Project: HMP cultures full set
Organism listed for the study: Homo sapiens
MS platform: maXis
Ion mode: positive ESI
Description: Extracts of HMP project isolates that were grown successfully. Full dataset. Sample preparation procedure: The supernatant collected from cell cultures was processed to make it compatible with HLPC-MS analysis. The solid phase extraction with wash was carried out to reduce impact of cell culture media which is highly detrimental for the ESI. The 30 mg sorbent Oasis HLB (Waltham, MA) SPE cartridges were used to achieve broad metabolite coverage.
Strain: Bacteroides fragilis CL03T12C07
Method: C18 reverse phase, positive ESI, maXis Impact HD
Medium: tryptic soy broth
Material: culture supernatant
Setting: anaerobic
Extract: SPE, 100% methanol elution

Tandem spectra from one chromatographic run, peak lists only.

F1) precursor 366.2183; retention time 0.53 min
-----
83.061 Th / 2
86.098 Th / 2
95.062 Th / 3
110.072 Th / 51
111.075 Th / 3
116.072 Th / 5
138.068 Th / 5
178.136 Th / 29
179.138 Th / 3
203.106 Th / 8
206.131 Th / 2
223.158 Th / 62
224.161 Th / 6
229.156 Th / 9
251.153 Th / 100
252.156 Th / 12
366.218 Th / 22
-----

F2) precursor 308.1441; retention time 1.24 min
-----
84.046 Th / 19
84.083 Th / 20
85.082 Th / 18
86.098 Th / 43
102.054 Th / 31
104.052 Th / 32
110.070 Th / 50
116.069 Th / 26
120.083 Th / 25
129.100 Th / 100
139.088 Th / 25
162.091 Th / 18
198.076 Th / 20
207.116 Th / 18
221.104 Th / 18
240.131 Th / 20
275.131 Th / 22
276.143 Th / 19
-----

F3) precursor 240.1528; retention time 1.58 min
-----
83.060 Th / 42
86.097 Th / 100
96.065 Th / 12
110.071 Th / 80
111.071 Th / 25
122.039 Th / 11
129.148 Th / 18
139.051 Th / 11
141.089 Th / 16
145.084 Th / 15
175.133 Th / 15
184.077 Th / 15
195.048 Th / 11
197.130 Th / 21
223.155 Th / 16
234.125 Th / 52
236.125 Th / 18
240.153 Th / 14
-----

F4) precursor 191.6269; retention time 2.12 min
-----
82.054 Th / 3
83.061 Th / 3
86.097 Th / 100
87.100 Th / 12
88.104 Th / 2
93.047 Th / 5
107.049 Th / 3
110.072 Th / 93
111.072 Th / 7
111.970 Th / 2
126.078 Th / 3
138.068 Th / 9
142.084 Th / 3
149.084 Th / 3
150.112 Th / 3
156.075 Th / 8
178.132 Th / 6
179.136 Th / 4
-----

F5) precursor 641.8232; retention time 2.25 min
-----
110.071 Th / 15
155.093 Th / 7
166.062 Th / 10
217.119 Th / 35
235.120 Th / 15
252.081 Th / 9
266.126 Th / 12
269.107 Th / 31
314.172 Th / 100
315.174 Th / 14
363.178 Th / 14
380.174 Th / 7
397.167 Th / 23
485.240 Th / 21
485.740 Th / 12
533.767 Th / 12
534.268 Th / 8
641.823 Th / 62
-----

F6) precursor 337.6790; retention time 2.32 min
-----
84.044 Th / 9
115.086 Th / 3
120.081 Th / 3
130.050 Th / 19
136.075 Th / 11
143.118 Th / 74
144.122 Th / 4
147.077 Th / 23
171.112 Th / 16
227.102 Th / 12
233.128 Th / 20
244.129 Th / 100
245.132 Th / 10
261.123 Th / 13
268.165 Th / 5
-----

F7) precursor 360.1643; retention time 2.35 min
-----
86.090 Th / 4
104.044 Th / 4
116.061 Th / 28
120.071 Th / 33
121.074 Th / 3
201.090 Th / 3
213.107 Th / 44
214.110 Th / 4
217.117 Th / 100
218.119 Th / 12
229.083 Th / 3
229.137 Th / 25
230.140 Th / 3
245.110 Th / 74
246.112 Th / 9
263.119 Th / 21
264.122 Th / 3
360.165 Th / 25
-----

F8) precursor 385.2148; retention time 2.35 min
-----
84.073 Th / 2
86.090 Th / 12
110.061 Th / 2
116.062 Th / 4
120.072 Th / 2
127.077 Th / 13
129.092 Th / 2
155.070 Th / 14
169.118 Th / 3
171.100 Th / 2
215.122 Th / 100
216.127 Th / 9
226.138 Th / 2
268.146 Th / 6
272.139 Th / 31
273.140 Th / 3
339.212 Th / 4
385.213 Th / 12
-----

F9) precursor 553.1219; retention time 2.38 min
-----
86.063 Th / 6
116.026 Th / 5
120.035 Th / 6
129.999 Th / 6
136.023 Th / 5
147.020 Th / 15
169.069 Th / 4
183.079 Th / 9
211.062 Th / 12
213.041 Th / 2
227.015 Th / 3
244.035 Th / 100
245.020 Th / 34
246.023 Th / 4
310.094 Th / 5
343.067 Th / 8
440.081 Th / 4
553.122 Th / 71
-----

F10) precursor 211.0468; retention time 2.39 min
-----
86.057 Th / 13
98.015 Th / 6
99.015 Th / 1
114.039 Th / 5
126.021 Th / 1
127.029 Th / 1
137.007 Th / 1
138.064 Th / 7
139.070 Th / 1
152.995 Th / 2
154.002 Th / 15
155.005 Th / 2
155.083 Th / 5
167.077 Th / 1
183.065 Th / 11
184.066 Th / 1
194.029 Th / 1
211.047 Th / 100
-----

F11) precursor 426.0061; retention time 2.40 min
-----
86.056 Th / 3
91.012 Th / 5
116.017 Th / 79
117.020 Th / 3
118.994 Th / 6
120.025 Th / 84
121.028 Th / 7
136.013 Th / 91
137.015 Th / 8
139.059 Th / 16
167.041 Th / 6
195.023 Th / 24
215.040 Th / 4
279.005 Th / 14
283.014 Th / 100
284.017 Th / 14
310.996 Th / 23
311.996 Th / 4
-----

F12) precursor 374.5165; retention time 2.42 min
-----
84.005 Th / 12
84.042 Th / 10
102.007 Th / 9
104.005 Th / 10
120.025 Th / 14
129.042 Th / 7
130.026 Th / 8
140.007 Th / 5
147.045 Th / 18
167.004 Th / 62
168.005 Th / 6
185.007 Th / 36
214.985 Th / 12
217.034 Th / 18
226.052 Th / 8
232.988 Th / 38
244.053 Th / 100
245.038 Th / 10
-----

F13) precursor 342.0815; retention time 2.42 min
-----
86.057 Th / 14
183.065 Th / 8
199.089 Th / 4
211.047 Th / 10
229.050 Th / 100
230.052 Th / 11
342.082 Th / 20
-----

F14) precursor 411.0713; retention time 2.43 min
-----
83.022 Th / 9
86.057 Th / 6
112.059 Th / 8
116.017 Th / 13
139.059 Th / 35
153.032 Th / 25
167.041 Th / 23
169.056 Th / 20
181.015 Th / 7
195.023 Th / 37
196.025 Th / 6
197.038 Th / 28
215.040 Th / 100
216.044 Th / 9
294.048 Th / 6
298.040 Th / 44
299.041 Th / 7
411.071 Th / 27
-----

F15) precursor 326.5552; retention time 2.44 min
-----
84.005 Th / 9
86.056 Th / 39
101.025 Th / 3
115.033 Th / 3
129.990 Th / 18
147.009 Th / 26
169.056 Th / 28
185.080 Th / 44
186.083 Th / 5
191.059 Th / 4
197.038 Th / 16
211.047 Th / 4
213.062 Th / 20
226.998 Th / 15
244.017 Th / 100
245.020 Th / 12
310.071 Th / 16
311.074 Th / 3
-----

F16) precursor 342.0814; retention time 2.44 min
-----
86.057 Th / 18
116.017 Th / 3
183.066 Th / 11
199.089 Th / 3
211.047 Th / 13
229.050 Th / 100
230.051 Th / 10
342.082 Th / 21
-----

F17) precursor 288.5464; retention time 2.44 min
-----
86.056 Th / 26
93.002 Th / 2
95.016 Th / 3
110.020 Th / 100
111.023 Th / 5
116.017 Th / 80
117.019 Th / 4
138.002 Th / 5
161.035 Th / 4
178.052 Th / 25
179.056 Th / 2
183.065 Th / 3
206.035 Th / 3
223.053 Th / 39
224.055 Th / 4
251.035 Th / 47
252.038 Th / 6
-----

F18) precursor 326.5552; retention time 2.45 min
-----
84.006 Th / 6
86.057 Th / 32
101.024 Th / 2
115.033 Th / 3
129.990 Th / 13
147.009 Th / 21
169.056 Th / 23
185.080 Th / 40
186.082 Th / 4
191.059 Th / 4
197.038 Th / 16
198.037 Th / 2
211.047 Th / 3
213.062 Th / 19
226.999 Th / 17
244.017 Th / 100
245.020 Th / 10
310.070 Th / 14
-----

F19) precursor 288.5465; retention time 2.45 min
-----
83.022 Th / 3
86.056 Th / 28
93.001 Th / 3
95.016 Th / 3
110.020 Th / 100
111.022 Th / 5
116.017 Th / 75
117.020 Th / 5
138.002 Th / 4
161.035 Th / 4
178.052 Th / 25
179.055 Th / 3
183.065 Th / 3
206.034 Th / 3
223.053 Th / 41
224.056 Th / 4
251.035 Th / 44
252.037 Th / 6
-----

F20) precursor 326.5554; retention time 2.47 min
-----
84.005 Th / 6
86.057 Th / 52
116.017 Th / 6
120.011 Th / 8
128.048 Th / 30
129.990 Th / 11
147.009 Th / 23
169.056 Th / 24
183.065 Th / 6
185.080 Th / 40
197.038 Th / 16
213.026 Th / 8
213.062 Th / 15
217.018 Th / 10
226.998 Th / 15
244.017 Th / 100
245.020 Th / 14
310.070 Th / 13
-----

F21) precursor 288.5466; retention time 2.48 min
-----
83.022 Th / 3
86.057 Th / 29
93.001 Th / 2
95.017 Th / 3
110.020 Th / 100
111.022 Th / 5
116.017 Th / 87
117.019 Th / 5
138.003 Th / 3
161.035 Th / 4
178.052 Th / 20
183.066 Th / 2
206.035 Th / 3
211.048 Th / 2
223.053 Th / 44
224.055 Th / 5
251.035 Th / 51
252.038 Th / 6
-----

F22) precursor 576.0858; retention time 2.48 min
-----
86.056 Th / 4
110.020 Th / 39
116.017 Th / 12
178.052 Th / 30
183.065 Th / 26
211.047 Th / 36
212.050 Th / 4
223.053 Th / 40
224.055 Th / 5
229.050 Th / 8
251.035 Th / 62
252.038 Th / 9
326.058 Th / 69
327.060 Th / 12
439.090 Th / 5
461.076 Th / 25
462.078 Th / 6
576.086 Th / 100
-----

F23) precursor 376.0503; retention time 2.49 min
-----
84.042 Th / 6
86.057 Th / 37
116.017 Th / 100
117.019 Th / 6
120.025 Th / 93
121.028 Th / 8
215.042 Th / 3
229.050 Th / 7
233.058 Th / 91
234.061 Th / 13
243.024 Th / 3
244.055 Th / 3
261.040 Th / 36
262.044 Th / 5
263.018 Th / 6
312.015 Th / 3
315.025 Th / 11
316.029 Th / 3
-----

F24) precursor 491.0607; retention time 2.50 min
-----
118.994 Th / 2
120.025 Th / 6
136.013 Th / 28
137.016 Th / 2
199.016 Th / 3
213.025 Th / 9
217.035 Th / 2
226.999 Th / 2
229.050 Th / 100
230.052 Th / 11
235.037 Th / 11
245.016 Th / 4
263.018 Th / 5
344.024 Th / 8
-----

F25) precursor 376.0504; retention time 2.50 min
-----
84.042 Th / 5
86.057 Th / 49
116.017 Th / 100
117.022 Th / 5
120.026 Th / 94
121.028 Th / 7
167.003 Th / 8
174.991 Th / 3
212.005 Th / 7
229.049 Th / 15
233.058 Th / 75
234.059 Th / 10
244.055 Th / 5
261.040 Th / 28
262.041 Th / 4
263.017 Th / 8
312.015 Th / 3
315.022 Th / 7
-----

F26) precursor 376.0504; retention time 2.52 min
-----
86.056 Th / 83
116.017 Th / 100
120.025 Th / 84
121.029 Th / 8
156.990 Th / 8
167.006 Th / 20
173.050 Th / 11
202.974 Th / 9
212.006 Th / 27
229.049 Th / 32
233.058 Th / 84
234.060 Th / 13
244.017 Th / 14
244.055 Th / 11
261.040 Th / 34
263.019 Th / 11
309.003 Th / 10
315.026 Th / 12
-----

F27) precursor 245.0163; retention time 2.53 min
-----
91.013 Th / 1
98.015 Th / 4
111.974 Th / 1
120.025 Th / 38
121.028 Th / 4
125.014 Th / 2
130.988 Th / 2
137.005 Th / 2
148.007 Th / 3
152.996 Th / 5
154.003 Th / 45
155.011 Th / 2
172.033 Th / 6
189.051 Th / 1
200.013 Th / 1
217.035 Th / 13
218.038 Th / 2
245.016 Th / 100
-----

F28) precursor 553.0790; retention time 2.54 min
-----
86.056 Th / 5
141.037 Th / 3
155.046 Th / 5
183.028 Th / 3
200.047 Th / 15
228.029 Th / 7
229.049 Th / 34
230.051 Th / 4
325.037 Th / 5
326.057 Th / 100
327.060 Th / 19
328.062 Th / 2
-----

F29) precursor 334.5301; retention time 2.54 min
-----
86.057 Th / 41
87.999 Th / 5
120.026 Th / 13
125.012 Th / 9
141.038 Th / 6
156.030 Th / 12
167.004 Th / 13
183.066 Th / 6
184.020 Th / 12
194.987 Th / 6
201.030 Th / 100
202.033 Th / 7
212.005 Th / 54
229.010 Th / 7
229.049 Th / 49
230.052 Th / 5
309.005 Th / 9
326.022 Th / 7
-----

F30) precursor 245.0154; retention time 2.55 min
-----
86.053 Th / 4
98.013 Th / 4
105.023 Th / 2
110.019 Th / 1
118.010 Th / 1
120.024 Th / 34
121.028 Th / 3
130.024 Th / 1
148.007 Th / 4
152.995 Th / 6
154.003 Th / 45
172.032 Th / 5
175.978 Th / 2
189.053 Th / 1
199.997 Th / 1
217.033 Th / 12
218.037 Th / 2
245.016 Th / 100
-----

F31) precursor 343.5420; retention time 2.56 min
-----
84.005 Th / 20
86.056 Th / 82
110.022 Th / 18
112.032 Th / 21
116.015 Th / 58
132.041 Th / 48
142.031 Th / 19
156.018 Th / 15
169.027 Th / 26
183.027 Th / 32
183.064 Th / 18
186.049 Th / 16
214.030 Th / 24
217.032 Th / 13
229.047 Th / 100
230.048 Th / 21
252.975 Th / 17
311.036 Th / 22
-----

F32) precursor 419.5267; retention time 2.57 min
-----
86.055 Th / 7
120.023 Th / 7
127.026 Th / 9
132.998 Th / 6
155.007 Th / 23
183.061 Th / 10
212.985 Th / 13
217.031 Th / 20
218.033 Th / 3
230.004 Th / 100
231.006 Th / 10
245.011 Th / 12
252.016 Th / 10
337.063 Th / 33
338.065 Th / 4
365.045 Th / 25
366.048 Th / 4
399.013 Th / 10
-----

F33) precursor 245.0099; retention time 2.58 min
-----
98.012 Th / 13
103.005 Th / 2
120.022 Th / 60
121.025 Th / 7
148.003 Th / 1
152.991 Th / 5
153.999 Th / 39
155.001 Th / 2
172.029 Th / 5
217.027 Th / 8
245.010 Th / 100
-----

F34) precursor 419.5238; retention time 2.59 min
-----
86.055 Th / 11
116.015 Th / 6
120.023 Th / 11
127.025 Th / 11
132.996 Th / 6
155.007 Th / 29
183.060 Th / 14
212.985 Th / 16
217.028 Th / 20
230.002 Th / 100
231.003 Th / 12
245.009 Th / 13
252.013 Th / 11
337.061 Th / 40
338.061 Th / 7
365.042 Th / 33
366.044 Th / 5
399.011 Th / 12
-----

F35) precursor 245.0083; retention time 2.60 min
-----
98.011 Th / 12
103.005 Th / 2
120.022 Th / 56
121.025 Th / 3
126.017 Th / 1
130.983 Th / 2
152.990 Th / 4
153.998 Th / 32
155.001 Th / 3
172.028 Th / 5
217.027 Th / 8
218.027 Th / 2
245.008 Th / 100
-----

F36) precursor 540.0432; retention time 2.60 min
-----
86.054 Th / 27
120.006 Th / 9
155.041 Th / 11
173.044 Th / 18
183.022 Th / 8
183.060 Th / 15
195.017 Th / 9
200.041 Th / 64
211.040 Th / 12
215.034 Th / 100
216.036 Th / 13
226.008 Th / 13
228.023 Th / 18
308.045 Th / 9
339.994 Th / 12
427.046 Th / 31
428.047 Th / 9
453.023 Th / 11
-----

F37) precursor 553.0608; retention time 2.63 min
-----
86.053 Th / 5
125.992 Th / 2
141.032 Th / 2
155.040 Th / 4
171.064 Th / 2
200.040 Th / 11
228.022 Th / 6
229.041 Th / 28
230.043 Th / 4
263.009 Th / 17
325.028 Th / 4
326.046 Th / 100
327.048 Th / 16
360.014 Th / 38
-----

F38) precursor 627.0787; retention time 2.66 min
-----
120.028 Th / 8
127.032 Th / 13
155.015 Th / 27
217.040 Th / 21
218.043 Th / 5
229.056 Th / 47
230.058 Th / 7
245.023 Th / 14
246.024 Th / 6
286.053 Th / 15
360.037 Th / 9
361.038 Th / 9
362.040 Th / 7
383.063 Th / 100
384.066 Th / 20
399.030 Th / 6
530.065 Th / 6
627.079 Th / 94
-----

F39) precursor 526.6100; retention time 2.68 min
-----
86.062 Th / 5
120.033 Th / 7
127.037 Th / 25
155.020 Th / 23
169.068 Th / 2
183.077 Th / 2
217.049 Th / 2
229.065 Th / 100
230.068 Th / 7
274.048 Th / 3
284.028 Th / 3
302.031 Th / 9
376.074 Th / 7
399.047 Th / 3
442.092 Th / 3
526.610 Th / 2
-----

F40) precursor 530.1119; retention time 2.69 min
-----
86.066 Th / 4
120.038 Th / 7
127.042 Th / 26
155.027 Th / 24
229.075 Th / 100
230.077 Th / 13
274.058 Th / 3
284.039 Th / 3
302.044 Th / 10
376.090 Th / 8
377.094 Th / 2
399.063 Th / 4
442.112 Th / 3
530.112 Th / 15
-----

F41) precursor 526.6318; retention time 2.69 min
-----
86.066 Th / 11
116.029 Th / 3
120.039 Th / 6
127.042 Th / 19
155.027 Th / 21
159.035 Th / 3
169.075 Th / 5
229.075 Th / 100
230.077 Th / 8
245.041 Th / 3
274.059 Th / 4
302.045 Th / 7
376.090 Th / 9
399.066 Th / 3
425.061 Th / 12
442.110 Th / 7
470.111 Th / 4
526.632 Th / 4
-----

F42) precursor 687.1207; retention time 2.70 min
-----
116.034 Th / 11
120.043 Th / 18
167.030 Th / 17
173.075 Th / 35
185.035 Th / 12
189.029 Th / 12
201.061 Th / 27
212.038 Th / 12
213.058 Th / 93
217.015 Th / 25
218.026 Th / 32
229.084 Th / 100
230.086 Th / 15
331.075 Th / 30
332.065 Th / 15
440.114 Th / 27
684.160 Th / 31
685.158 Th / 44
-----

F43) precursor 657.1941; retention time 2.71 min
-----
120.044 Th / 3
126.016 Th / 4
171.096 Th / 10
195.052 Th / 2
197.067 Th / 3
199.082 Th / 10
217.066 Th / 2
229.083 Th / 2
263.058 Th / 35
264.059 Th / 6
298.121 Th / 3
360.081 Th / 100
361.082 Th / 18
395.143 Th / 4
427.123 Th / 3
459.118 Th / 15
460.121 Th / 4
657.195 Th / 14
-----

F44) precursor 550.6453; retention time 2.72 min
-----
116.039 Th / 6
120.049 Th / 9
127.053 Th / 6
136.039 Th / 28
155.041 Th / 19
183.100 Th / 12
213.029 Th / 9
217.076 Th / 17
229.093 Th / 9
230.052 Th / 100
231.055 Th / 12
235.082 Th / 18
245.063 Th / 8
263.067 Th / 9
316.065 Th / 6
326.121 Th / 12
337.134 Th / 13
365.121 Th / 17
-----

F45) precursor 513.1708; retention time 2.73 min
-----
84.025 Th / 10
86.077 Th / 11
98.037 Th / 6
120.053 Th / 27
126.026 Th / 8
167.081 Th / 6
171.110 Th / 34
195.069 Th / 9
199.063 Th / 5
199.099 Th / 15
217.085 Th / 21
227.052 Th / 13
245.059 Th / 100
246.062 Th / 12
342.103 Th / 13
344.105 Th / 9
455.163 Th / 18
472.185 Th / 5
-----

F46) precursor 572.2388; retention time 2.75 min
-----
86.079 Th / 27
116.048 Th / 73
120.058 Th / 34
169.103 Th / 36
183.116 Th / 11
187.073 Th / 29
195.074 Th / 12
197.092 Th / 54
213.085 Th / 15
215.064 Th / 19
215.100 Th / 20
217.092 Th / 32
229.113 Th / 44
245.080 Th / 32
376.153 Th / 29
473.190 Th / 100
474.193 Th / 24
572.237 Th / 73
-----

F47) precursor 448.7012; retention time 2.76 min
-----
84.032 Th / 24
86.084 Th / 24
101.056 Th / 21
116.054 Th / 100
117.056 Th / 7
120.063 Th / 32
126.036 Th / 9
167.094 Th / 6
171.125 Th / 71
172.129 Th / 7
195.085 Th / 9
199.115 Th / 31
217.102 Th / 20
226.086 Th / 8
227.070 Th / 27
245.094 Th / 12
342.133 Th / 27
427.209 Th / 8
-----

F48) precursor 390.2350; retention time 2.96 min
-----
86.095 Th / 6
105.068 Th / 4
115.052 Th / 2
120.080 Th / 15
130.064 Th / 7
132.079 Th / 25
143.082 Th / 2
146.096 Th / 2
174.126 Th / 2
188.142 Th / 81
189.145 Th / 8
231.151 Th / 5
245.162 Th / 25
273.157 Th / 39
274.159 Th / 5
277.152 Th / 100
278.155 Th / 17
390.234 Th / 76
-----

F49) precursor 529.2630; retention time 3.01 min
-----
116.071 Th / 2
130.065 Th / 40
131.066 Th / 4
158.060 Th / 3
209.105 Th / 2
227.117 Th / 82
228.120 Th / 11
229.153 Th / 29
230.156 Th / 2
255.111 Th / 100
256.114 Th / 17
283.106 Th / 55
284.109 Th / 10
380.160 Th / 11
381.163 Th / 3
-----

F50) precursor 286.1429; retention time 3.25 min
-----
86.098 Th / 14
116.074 Th / 9
139.034 Th / 7
139.076 Th / 9
143.085 Th / 8
157.089 Th / 7
184.990 Th / 8
188.077 Th / 9
189.114 Th / 8
193.031 Th / 7
197.063 Th / 7
198.117 Th / 7
211.146 Th / 7
223.158 Th / 8
240.032 Th / 8
254.086 Th / 9
267.198 Th / 7
286.145 Th / 100
-----

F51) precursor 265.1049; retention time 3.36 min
-----
83.062 Th / 5
122.098 Th / 6
124.109 Th / 10
135.117 Th / 7
183.090 Th / 7
193.082 Th / 5
197.140 Th / 6
202.107 Th / 6
210.119 Th / 6
213.941 Th / 5
224.001 Th / 6
224.126 Th / 5
232.113 Th / 7
233.051 Th / 6
241.116 Th / 5
250.149 Th / 5
250.848 Th / 6
265.106 Th / 100
-----

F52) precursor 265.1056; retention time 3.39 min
-----
109.086 Th / 7
117.035 Th / 11
120.085 Th / 18
126.046 Th / 11
127.073 Th / 8
140.035 Th / 8
144.995 Th / 11
147.016 Th / 10
167.089 Th / 14
210.110 Th / 20
223.140 Th / 10
224.090 Th / 11
235.108 Th / 12
239.081 Th / 6
252.131 Th / 9
257.835 Th / 6
262.124 Th / 10
265.106 Th / 100
-----

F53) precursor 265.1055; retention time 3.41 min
-----
95.084 Th / 4
120.084 Th / 4
150.088 Th / 4
157.078 Th / 5
166.086 Th / 19
169.161 Th / 6
190.080 Th / 4
192.001 Th / 6
193.089 Th / 4
206.084 Th / 4
210.112 Th / 20
211.030 Th / 4
224.127 Th / 5
229.000 Th / 4
240.022 Th / 7
241.116 Th / 6
263.156 Th / 7
265.104 Th / 100
-----

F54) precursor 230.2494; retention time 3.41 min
-----
84.960 Th / 6
95.082 Th / 4
110.960 Th / 6
125.072 Th / 20
131.084 Th / 8
169.122 Th / 4
181.095 Th / 69
182.070 Th / 7
182.103 Th / 7
198.989 Th / 6
230.250 Th / 100
-----

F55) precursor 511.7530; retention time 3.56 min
-----
126.969 Th / 6
161.132 Th / 6
170.990 Th / 6
185.010 Th / 10
201.005 Th / 8
245.116 Th / 8
280.062 Th / 17
290.223 Th / 10
423.356 Th / 7
481.085 Th / 18
491.240 Th / 31
491.743 Th / 9
500.243 Th / 100
500.746 Th / 47
501.250 Th / 13
501.755 Th / 10
509.283 Th / 8
511.748 Th / 10
-----

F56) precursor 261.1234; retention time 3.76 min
-----
107.058 Th / 15
116.067 Th / 8
126.971 Th / 8
136.070 Th / 14
153.059 Th / 8
175.006 Th / 7
185.000 Th / 15
219.115 Th / 13
220.177 Th / 10
229.040 Th / 8
243.140 Th / 16
245.091 Th / 10
249.103 Th / 26
256.074 Th / 11
261.125 Th / 100
-----

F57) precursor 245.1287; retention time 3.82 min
-----
98.064 Th / 25
100.076 Th / 25
120.079 Th / 100
124.088 Th / 44
131.046 Th / 17
140.983 Th / 18
146.098 Th / 23
154.074 Th / 28
172.111 Th / 37
200.073 Th / 18
201.003 Th / 27
201.047 Th / 24
205.061 Th / 21
205.119 Th / 26
215.844 Th / 19
217.160 Th / 12
218.137 Th / 21
226.117 Th / 17
-----

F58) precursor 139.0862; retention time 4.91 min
-----
121.079 Th / 22
139.087 Th / 100
-----

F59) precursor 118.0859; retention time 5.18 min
-----
78.985 Th / 11
104.939 Th / 11
118.088 Th / 100
-----

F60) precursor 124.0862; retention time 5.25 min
-----
84.951 Th / 11
124.086 Th / 100
-----

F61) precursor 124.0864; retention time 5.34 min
-----
84.959 Th / 24
112.951 Th / 8
124.084 Th / 100
-----

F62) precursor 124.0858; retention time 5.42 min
-----
83.975 Th / 12
96.047 Th / 5
106.072 Th / 11
115.964 Th / 12
124.087 Th / 100
-----

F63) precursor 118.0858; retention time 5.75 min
-----
76.934 Th / 10
118.085 Th / 100
-----

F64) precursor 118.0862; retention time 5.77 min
-----
76.929 Th / 7
118.085 Th / 100
-----

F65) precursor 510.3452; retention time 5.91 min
-----
89.059 Th / 2
95.083 Th / 2
97.101 Th / 3
164.126 Th / 7
165.128 Th / 3
199.144 Th / 3
203.059 Th / 2
244.080 Th / 7
284.868 Th / 2
311.296 Th / 100
312.293 Th / 14
402.229 Th / 3
411.919 Th / 3
429.916 Th / 3
430.354 Th / 2
430.390 Th / 7
434.691 Th / 3
510.347 Th / 42
-----

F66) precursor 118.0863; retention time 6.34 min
-----
76.932 Th / 15
118.087 Th / 100
-----

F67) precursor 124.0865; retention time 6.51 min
-----
84.042 Th / 7
96.054 Th / 5
115.952 Th / 4
116.971 Th / 8
124.089 Th / 100
-----

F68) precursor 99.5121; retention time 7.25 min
-----
79.001 Th / 32
79.997 Th / 16
88.005 Th / 82
89.000 Th / 23
93.002 Th / 16
96.897 Th / 15
97.009 Th / 100
98.007 Th / 5
-----

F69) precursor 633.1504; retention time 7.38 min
-----
121.064 Th / 4
123.034 Th / 4
192.998 Th / 5
224.075 Th / 5
278.980 Th / 7
282.047 Th / 4
332.933 Th / 8
356.063 Th / 4
357.067 Th / 6
361.035 Th / 5
373.103 Th / 13
375.053 Th / 4
433.085 Th / 4
475.193 Th / 4
536.988 Th / 5
567.041 Th / 5
631.232 Th / 4
633.151 Th / 100
-----

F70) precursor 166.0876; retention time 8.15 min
-----
83.058 Th / 7
103.052 Th / 8
120.080 Th / 100
123.061 Th / 5
125.080 Th / 11
136.097 Th / 8
141.027 Th / 8
147.099 Th / 11
148.095 Th / 10
149.069 Th / 18
149.089 Th / 8
150.104 Th / 8
151.024 Th / 6
-----

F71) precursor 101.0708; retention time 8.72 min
-----
92.945 Th / 11
98.014 Th / 11
101.073 Th / 100
-----

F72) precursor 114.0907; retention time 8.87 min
-----
99.005 Th / 8
114.091 Th / 100
-----

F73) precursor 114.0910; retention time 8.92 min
-----
111.067 Th / 9
114.090 Th / 100
-----

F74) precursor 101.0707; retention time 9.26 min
-----
100.076 Th / 12
100.109 Th / 9
100.898 Th / 5
101.070 Th / 100
101.096 Th / 5
-----
